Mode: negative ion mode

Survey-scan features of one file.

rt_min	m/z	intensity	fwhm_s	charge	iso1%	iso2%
18.43	174.874	1.8e1	7	-	-	-
18.43	183.016	1.5e1	5	-	-	-
18.43	234.911	8.1e0	5	-	-	-
18.43	148.904	5.4e0	6	-	-	-
18.43	570.714	1.4e1	5	-	-	-
18.43	162.936	8.1e0	3	-	-	-
18.43	100.957	6.3e0	6	-	-	-
18.43	145.870	6.1e0	5	-	-	-
18.43	482.797	5.7e0	2	-	-	-
18.43	665.646	4.1e0	4	-	-	-
18.44	150.912	1.1e1	6	-	-	-
18.45	159.888	7.1e0	3	-	-	-
18.45	156.903	6.1e0	4	-	-	-
18.46	115.916	6.1e0	2	-	-	-
18.47	136.906	8.5e0	3	-	-	-
18.47	129.884	7.1e0	7	-	-	-
18.47	176.853	6.1e0	4	-	-	-
18.48	146.890	8.1e0	8	-	-	-
18.48	224.824	4.1e0	5	-	-	-
18.49	190.925	3.7e1	11	-	-	-
18.49	118.992	7.7e0	6	-	-	-
18.49	178.973	6.1e0	5	-	-	-
18.49	136.872	5.1e0	9	-	-	-
18.49	102.947	5.4e1	3	-	-	-
18.49	152.895	1.8e1	6	-	-	-
18.49	369.737	4.1e0	4	-	-	-
18.49	147.895	4.1e0	5	-	-	-
18.50	380.788	4.1e0	3	-	-	-
18.51	103.920	1.7e1	14	-	-	-
18.51	171.868	7.1e0	6	-	-	-
18.51	117.931	7.1e0	3	-	-	-
18.52	116.928	1.7e1	6	-	-	-
18.52	129.879	1.3e1	3	-	-	-
18.52	469.778	9.1e0	5	-	-	-
18.52	178.977	8.1e0	4	-	-	-
18.53	134.866	1.2e1	8	-	-	-
18.53	101.945	9.1e0	6	-	-	-
18.53	453.772	8.1e0	4	-	-	-
18.54	105.938	6.1e0	5	-	-	-
18.54	538.727	4.6e0	4	-	-	-
